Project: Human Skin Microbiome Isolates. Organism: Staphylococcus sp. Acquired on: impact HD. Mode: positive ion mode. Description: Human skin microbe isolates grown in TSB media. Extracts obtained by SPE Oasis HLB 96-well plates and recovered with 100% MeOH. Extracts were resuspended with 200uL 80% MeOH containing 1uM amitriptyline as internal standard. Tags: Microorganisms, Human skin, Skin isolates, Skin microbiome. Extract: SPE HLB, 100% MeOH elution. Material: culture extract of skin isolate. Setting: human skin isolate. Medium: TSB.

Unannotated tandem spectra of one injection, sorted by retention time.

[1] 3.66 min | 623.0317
540.004:100 623.032:96 477.985:37 558.015:35 475.989:22 393.963:21 455.982:18 413.969:14 415.966:13 229.136:13 331.944:12 230.095:11 541.007:11 351.950:9 402.173:8 289.930:7 457.978:6 353.947:5 374.178:5 70.026:5 183.126:4 478.985:4

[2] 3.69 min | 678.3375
325.129:100 183.126:48 211.124:48 353.126:46 326.132:20 258.046:19 326.196:18 229.137:11 354.129:10 116.040:10 450.183:9 212.127:7 184.130:6 70.026:4 563.270:4 240.034:4 327.199:3 451.186:2 244.111:2 259.049:2 675.361:2 245.112:2

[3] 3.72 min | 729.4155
344.171:100 583.322:73 227.084:51 200.119:38 229.136:28 584.325:28 455.259:26 342.171:25 638.352:24 199.087:23 472.287:20 229.099:20 345.175:19 201.102:16 211.124:16 183.125:15 230.097:15 427.263:15 245.111:15 70.026:14 486.267:13 326.159:12

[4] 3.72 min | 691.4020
344.171:100 583.322:93 227.084:62 211.124:61 342.171:44 455.260:42 584.323:40 183.126:38 229.135:38 326.196:37 199.087:32 250.103:30 363.192:27 345.173:27 229.099:24 245.106:23 472.288:22 70.026:22 688.406:19 326.161:18 573.337:17 638.352:17

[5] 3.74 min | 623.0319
540.004:100 623.031:89 477.985:37 558.015:31 393.962:22 455.982:20 475.989:19 413.971:14 415.965:13 331.943:12 541.007:8 351.950:8 457.977:6 289.930:5 273.120:5 478.981:5 353.944:4 125.962:4 269.923:4 183.127:4 333.939:4 229.135:4

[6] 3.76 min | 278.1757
191.064:100 233.114:76 218.090:67 117.039:64 105.037:53 205.080:52 91.019:45 155.060:38 278.175:38 179.062:35 203.065:31 204.072:31 178.054:28 192.069:25 129.041:22 193.079:15 115.023:13 217.082:11 234.117:11 219.093:11 141.042:9 206.084:9

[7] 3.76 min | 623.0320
540.003:100 623.031:97 273.120:63 477.985:38 301.116:37 183.126:34 558.015:32 211.124:25 475.990:21 455.983:20 393.963:20 413.970:14 415.967:14 331.943:12 398.175:11 351.950:10 326.196:9 541.006:9 274.123:8 457.980:7 289.930:7 206.035:7

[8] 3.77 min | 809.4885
473.271:100 474.274:30 376.215:12 342.171:8 475.279:6 360.181:6 245.108:5 229.136:5 572.341:5 751.434:5 211.122:4 573.347:4 217.114:3 120.051:3 244.112:3 183.127:3 377.219:3 638.353:3 409.241:3 326.192:2 279.159:2 344.171:2

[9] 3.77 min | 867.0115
473.271:100 474.274:27 344.172:11 376.212:9 229.136:6 342.170:6 360.183:6 638.351:6 572.340:6 475.279:6 245.105:5 583.320:4 326.196:4 217.114:4 865.478:4 227.084:4 525.227:3 230.097:3 244.110:3 455.258:3 228.117:3 211.125:3

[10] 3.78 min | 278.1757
191.064:100 233.114:69 218.089:68 117.039:65 105.037:59 205.080:55 91.020:50 155.060:40 179.062:38 203.065:36 204.072:35 178.054:32 278.175:31 192.069:26 129.041:25 193.078:15 115.023:14 219.093:12 217.082:11 141.043:10 234.117:9 206.084:8

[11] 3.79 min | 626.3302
273.120:100 301.116:56 183.127:50 211.124:39 623.032:37 274.123:16 398.174:16 206.036:13 326.196:13 302.119:11 624.034:9 116.039:8 229.136:7 184.130:6 212.127:6 70.026:5 399.178:5 541.005:4 188.023:4 178.038:3 327.199:3 559.018:2

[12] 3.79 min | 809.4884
473.272:100 474.274:33 376.215:11 360.182:10 342.170:8 475.278:7 229.136:7 245.109:6 211.125:5 638.352:5 751.439:5 572.343:5 244.112:4 183.126:4 120.051:4 217.114:4 279.156:3 573.351:3 263.124:3 195.091:3 377.216:3 326.197:3

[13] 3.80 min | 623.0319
273.120:100 540.004:90 623.032:82 183.127:52 301.117:50 211.124:40 477.985:32 558.015:28 475.989:20 393.964:19 455.982:17 398.174:16 326.196:14 415.966:13 206.036:12 274.123:12 116.040:11 413.969:11 229.136:10 331.943:9 541.007:8 302.119:7

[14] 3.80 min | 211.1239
154.048:100 211.123:81 98.026:63 138.099:62 70.025:56 183.125:32 86.061:31 114.059:26 111.996:16 155.128:13 153.041:13 72.006:10 125.041:9 192.078:8 194.097:7 92.986:7 112.960:7 148.989:6 155.061:6 99.029:6 139.102:6 135.064:5

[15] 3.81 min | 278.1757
191.064:100 233.114:72 117.039:67 218.090:64 105.037:59 205.080:52 91.019:47 155.060:38 179.062:37 278.176:33 178.054:32 204.072:32 203.065:31 192.069:24 129.041:22 193.079:15 115.023:15 217.081:13 141.042:11 219.093:10 234.118:9 206.084:8

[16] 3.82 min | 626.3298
623.031:100 273.120:93 301.117:54 183.126:53 211.124:40 624.033:20 229.136:19 274.122:17 398.176:14 326.196:13 541.006:12 302.120:11 206.036:11 116.039:10 70.026:8 212.127:7 184.130:5 399.177:5 188.023:5 622.030:5 282.130:4 478.987:4

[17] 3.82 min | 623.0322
540.004:100 623.031:88 273.120:42 477.985:36 558.014:34 301.117:24 393.963:22 475.990:22 183.126:22 455.983:18 211.124:17 413.970:15 415.964:14 229.136:12 331.942:11 541.004:10 351.951:7 326.195:6 398.174:6 206.035:6 289.928:6 274.122:5

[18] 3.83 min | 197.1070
154.047:100 124.082:61 98.026:40 169.110:38 70.027:37 197.107:35 153.038:24 141.112:18 100.042:17 72.043:16 130.973:8 138.991:7 137.047:7 155.051:5 99.026:5 111.994:5 152.080:4 170.114:4 143.045:4 148.989:4 133.008:4

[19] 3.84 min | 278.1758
191.063:100 218.089:67 233.115:64 117.039:61 105.037:59 91.019:51 205.080:48 179.062:38 203.065:36 155.059:34 204.072:31 192.070:29 178.055:29 278.175:28 129.041:22 193.079:17 115.023:14 219.093:13 234.117:11 217.081:10 103.022:8 84.044:8

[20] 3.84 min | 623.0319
540.004:100 623.032:93 477.985:40 558.015:34 393.963:25 475.989:21 455.982:19 413.971:13 331.943:13 415.966:13 541.005:9 351.951:8 289.929:7 457.978:6 229.136:5 395.961:5 353.946:5 273.120:5 290.914:5 183.127:5 373.955:4 287.934:4

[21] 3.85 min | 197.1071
154.048:100 70.027:52 197.107:52 124.082:49 98.026:46 169.109:30 100.043:21 153.042:11 72.041:10 141.110:10 155.050:8 180.077:8 148.986:7 111.995:7 124.990:6 135.065:6 125.086:6 98.944:6 150.942:5 125.040:5 112.962:5 112.080:5

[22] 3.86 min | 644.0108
360.182:100 263.123:92 229.137:33 259.164:30 116.039:21 160.086:18 644.015:17 287.162:16 183.126:15 244.110:14 211.126:11 70.026:10 280.129:10 245.104:10 136.047:9 260.166:9 195.092:8 86.062:8 155.055:8 546.218:8 264.123:8 361.186:7

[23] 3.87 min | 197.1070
154.048:100 98.026:73 70.026:57 124.083:49 197.108:45 169.109:29 100.042:17 72.042:15 141.112:14 153.043:10 124.988:9 155.046:8 137.042:7 180.079:7 111.995:5 109.038:5 98.943:5 167.000:4 148.986:4 112.963:4 126.049:4 170.112:4

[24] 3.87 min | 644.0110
360.182:100 263.124:64 229.135:38 259.165:20 361.185:18 70.025:18 116.040:17 195.091:17 264.126:15 644.012:15 160.086:14 283.095:14 211.121:14 183.127:13 255.096:12 326.202:11 287.162:11 136.048:10 245.099:10 244.110:9 120.052:9 130.970:8

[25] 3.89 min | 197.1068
154.048:100 70.027:63 124.081:59 98.027:51 197.107:49 72.042:26 169.110:24 141.112:22 100.042:16 153.040:15 155.054:11 111.997:9 195.091:7 180.079:6 152.080:6 99.027:6 136.991:5 110.027:5 126.049:4 132.932:4 143.046:4 98.940:4

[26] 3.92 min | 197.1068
154.048:100 98.026:41 124.083:39 70.026:32 197.106:30 169.110:27 153.039:17 72.043:11 141.112:10 100.043:8 137.042:7 124.989:7 98.938:7 111.992:6 155.051:4 126.012:4 152.080:4 180.077:3 99.027:3 135.064:3 195.092:3 181.054:3

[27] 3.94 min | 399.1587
266.113:100 185.049:31 267.115:22 213.046:22 248.102:15 167.036:11 186.053:6 325.129:5 195.037:4 249.104:4 214.049:3 70.026:2 294.110:2 229.135:2 268.114:2 326.131:2 258.045:1 120.050:1 130.974:1 181.051:1 231.102:1 354.124:1

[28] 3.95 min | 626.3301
273.120:100 623.032:80 183.126:75 301.116:62 211.124:54 206.035:25 188.023:20 274.122:20 398.174:17 624.033:17 326.195:16 116.039:15 70.026:12 302.119:11 541.006:11 184.130:10 229.136:10 212.126:7 399.176:6 622.030:4 327.201:4 559.016:3

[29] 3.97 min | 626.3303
623.031:100 273.120:96 183.127:81 301.116:61 211.124:52 206.036:21 624.035:20 188.023:18 274.123:17 398.174:16 116.040:15 326.196:15 541.007:13 302.119:12 184.130:11 229.136:10 70.026:9 212.127:8 399.177:5 622.031:5 559.014:4 540.003:4

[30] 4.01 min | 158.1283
130.036:100 92.986:32 143.045:29 115.023:25 132.052:18 83.978:14 82.944:13 117.026:12 131.041:11 98.942:10 130.973:10 112.961:10 148.984:8 111.997:8 142.040:5 116.958:5 158.127:5 121.004:4

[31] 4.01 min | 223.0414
208.992:100 207.011:66 190.979:58 209.991:10 169.011:9 150.998:8 210.989:8 208.013:7 191.978:6 130.972:5 192.976:5 73.008:5 148.985:4 149.020:4 132.985:3 181.054:3 214.970:3 189.000:3 164.961:3 162.944:3 112.957:3 198.974:3

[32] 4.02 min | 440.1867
280.130:100 281.134:22 185.048:21 213.047:21 167.036:11 308.126:7 186.052:6 168.040:5 130.020:4 116.040:4 70.026:3 194.042:3 212.060:3 195.032:3 282.132:3 324.122:3 262.118:3 282.072:2 214.053:2 130.973:2 148.983:2 229.003:2

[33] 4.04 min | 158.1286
130.036:100 92.985:56 83.979:30 132.050:20 115.023:17 117.026:16 143.046:15 112.960:13 82.944:11 130.972:10 111.998:10 103.023:9 98.942:8 131.041:7 65.964:6 133.028:6 148.985:5

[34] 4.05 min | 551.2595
280.130:100 308.126:34 281.133:26 244.112:12 309.131:9 213.046:8 185.048:8 264.097:6 147.050:6 292.093:2 296.090:2 245.112:2 229.136:2 195.033:2 167.035:2 70.026:2 265.100:2 224.063:1 227.084:1 282.134:1

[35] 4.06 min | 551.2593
280.130:100 308.127:28 281.134:23 244.112:9 213.046:9 147.050:7 309.130:7 185.047:6 264.098:6 70.027:3 167.035:3 292.095:3 195.033:2 282.135:2 227.084:2 245.116:2 265.102:2 229.137:1 262.120:1 296.088:1 110.038:1 214.048:1

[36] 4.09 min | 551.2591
280.130:100 281.134:21 308.125:18 213.044:10 244.111:8 326.198:8 70.025:8 309.129:8 549.372:7 229.135:6 147.049:6 436.239:6 211.124:5 245.097:5 116.040:5 195.089:4 86.061:4 323.148:4 549.312:4 337.221:4 148.986:4 155.056:3

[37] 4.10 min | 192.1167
105.037:100 103.021:42 135.016:12 130.973:11 79.017:11 106.040:8 98.027:5 166.998:4

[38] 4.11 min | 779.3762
308.127:100 280.130:74 309.129:17 226.101:16 281.132:16 472.235:14 355.153:6 70.026:5 229.137:5 310.136:4 116.040:3 473.242:3 198.103:3 326.192:2 282.137:2 86.064:2 148.985:2 230.100:2 115.054:2 185.049:2 215.120:2 314.161:2

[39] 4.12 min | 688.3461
335.140:100 363.136:48 183.126:44 211.124:35 336.142:26 326.195:21 229.135:13 460.191:12 364.137:11 268.058:11 116.040:8 212.127:6 461.196:6 337.149:6 70.028:5 327.202:4 130.973:3 240.060:3 150.980:3 148.983:3 244.116:2 245.116:2

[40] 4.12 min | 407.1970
407.197:100 351.131:22 211.123:17 197.106:14 130.974:14 148.986:13 70.026:11 136.047:9 153.077:7 405.211:7 120.050:6 212.126:6 164.961:6 129.076:5 178.110:5

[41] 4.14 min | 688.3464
335.139:100 183.127:46 363.137:38 211.123:32 326.196:15 336.143:15 229.136:11 268.057:11 116.039:10 364.141:9 460.190:7 212.127:5 240.062:5 461.196:5 244.112:4 70.027:4 184.128:4 337.141:4 269.059:3 327.199:2 168.996:2 243.117:2

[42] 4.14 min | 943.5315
423.355:100 441.367:78 424.358:28 442.373:23 140.991:23 203.159:18 147.038:16 599.390:15 217.177:15 189.140:12 84.991:10 129.026:10 247.188:10 159.003:10 233.170:10 163.126:10 221.172:8 109.069:8 600.397:8 405.340:8 163.035:8 229.179:7

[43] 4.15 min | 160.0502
130.036:100 160.050:26 143.045:26 92.985:26 132.051:19 83.979:17 115.022:15 111.998:15 131.042:13 117.026:9 82.944:8 142.040:7 112.960:6 120.024:6 98.986:5 158.031:5 121.002:5 71.914:4 133.022:4 86.940:4 130.972:4 98.942:4

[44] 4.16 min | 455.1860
280.130:100 185.049:28 281.134:22 213.047:15 296.089:14 167.037:13 148.986:9 324.087:7 212.065:7 130.974:6 195.034:6 223.030:6 297.093:6 224.060:5 262.118:5 166.952:5 308.126:3 166.999:3 286.089:3 184.966:3 116.037:2 202.980:2

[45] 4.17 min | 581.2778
531.742:100 532.242:67 581.279:64 215.119:40 509.239:31 508.735:31 395.685:27 418.690:23 324.198:22 523.728:18 285.232:17 522.741:16 409.686:15 229.134:14 532.743:14 70.027:13 523.223:13 566.330:12 509.741:12 433.687:12 458.214:12 482.720:12

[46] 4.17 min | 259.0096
130.973:100 148.986:62 166.999:21 98.942:12 112.959:10 166.954:7 223.030:5 82.944:4 197.109:4 168.950:3

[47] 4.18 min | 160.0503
130.036:100 92.986:36 160.050:32 143.046:28 132.052:26 117.026:13 115.023:13 130.972:11 131.041:11 98.985:8 112.959:8 142.037:7 102.013:4 82.943:4 83.978:4 74.973:3 133.057:3

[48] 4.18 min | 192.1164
105.037:100 103.021:18 130.974:13 111.996:12 79.017:12 92.987:12 107.019:9 76.999:8 135.017:8 106.037:7 105.017:6 70.028:6 112.959:6 91.020:6 154.048:6 148.987:5

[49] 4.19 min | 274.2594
274.258:100 256.247:17 88.040:11 106.053:10 102.058:5 230.226:4 191.062:4 70.027:3 257.252:3 212.216:3 167.000:3 130.972:3 233.117:2 71.049:2 117.037:2

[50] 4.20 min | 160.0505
130.036:100 160.050:37 143.045:29 115.022:24 131.043:22 132.052:22 117.026:14 83.978:13 130.972:10 142.034:9 158.033:9 98.986:8 120.025:8 111.997:8 92.987:7 121.004:7 103.021:6 148.986:5 116.020:5 112.957:5 98.941:5 82.945:4

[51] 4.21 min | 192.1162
105.037:100 103.022:30 107.017:19 79.017:18 130.974:18 148.986:10 135.016:8 92.986:8 91.017:8 112.961:7 111.998:7 98.940:6 106.039:6 70.027:5

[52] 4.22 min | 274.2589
274.259:100 256.246:20 106.054:11 88.040:10 130.971:5 257.250:4 155.061:4 148.985:3 230.226:3 178.965:2 218.092:2

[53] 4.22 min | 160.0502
130.036:100 160.051:34 143.044:27 115.022:26 92.987:17 132.052:15 117.026:12 131.040:12 142.036:11 111.995:10 130.974:9 98.984:6 83.978:5 121.003:5 102.989:5 91.019:4 144.049:4 74.972:4 105.038:4 77.000:4

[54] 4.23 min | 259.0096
130.972:100 148.985:62 167.000:20 98.942:16 112.959:11 166.954:9 184.966:5 136.048:4 100.960:4 168.949:4 92.986:4 82.944:4 107.016:4

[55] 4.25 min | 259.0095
130.972:100 148.986:51 166.999:22 98.942:13 112.959:13 166.954:11 134.970:7 184.967:6 107.018:3 112.055:3 117.040:3 92.985:3 186.965:3

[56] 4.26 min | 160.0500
130.036:100 160.050:39 115.023:31 143.046:30 92.986:25 132.051:18 117.027:18 83.978:11 111.998:9 82.944:9 131.040:7 158.034:5 142.036:5 103.024:5 118.031:5 98.943:4 120.023:4 148.985:4 74.974:4 144.047:4

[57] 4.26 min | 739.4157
644.013:100 229.136:96 301.116:39 645.018:30 398.175:26 273.119:23 183.127:21 211.124:18 622.030:17 230.141:16 130.973:13 439.285:10 70.026:10 399.175:9 217.110:9 115.005:9 302.122:8 148.985:7 150.981:7 265.139:7 511.265:6 116.037:6

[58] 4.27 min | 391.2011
391.202:100 130.972:15 389.209:8 197.107:8 70.027:6 112.003:4 164.958:4 167.001:4 177.008:3

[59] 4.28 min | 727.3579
374.151:100 211.123:52 402.148:49 183.127:46 375.157:29 326.196:26 403.154:16 499.206:10 229.138:9 307.072:8 130.973:8 148.985:7 622.034:7 116.040:6 327.198:6 212.129:5 376.158:5 167.000:4 150.982:4 70.026:4 308.074:3 261.062:3

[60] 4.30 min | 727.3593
374.153:100 211.124:52 402.149:39 183.126:36 375.156:27 326.195:18 403.151:12 307.069:12 622.033:10 130.972:9 229.136:9 116.040:8 184.130:7 212.125:6 376.158:5 499.204:4 148.986:4 327.200:4 150.981:4 279.078:4 289.059:3 500.212:3

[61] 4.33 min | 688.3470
335.140:100 183.126:58 363.135:55 211.124:49 268.057:33 336.143:21 326.196:17 364.138:17 460.193:12 116.040:12 229.136:9 184.129:6 70.026:6 212.127:6 250.045:6 269.058:5 461.197:3 327.198:3 365.139:2 337.143:2 251.047:2 279.076:2

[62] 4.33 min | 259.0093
130.972:100 148.986:65 166.998:19 112.958:14 166.953:12 98.941:10 91.019:7 107.018:6 223.032:6 184.966:5 202.974:4 197.111:4 149.988:4 169.114:4

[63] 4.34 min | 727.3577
374.152:100 211.125:46 402.147:41 183.127:38 375.154:21 326.197:21 403.154:11 307.067:10 229.139:10 622.022:9 130.972:8 116.038:8 148.988:7 499.199:7 327.201:7 184.128:5 150.984:4 376.160:4 279.073:4 129.072:4 404.157:3 212.128:3
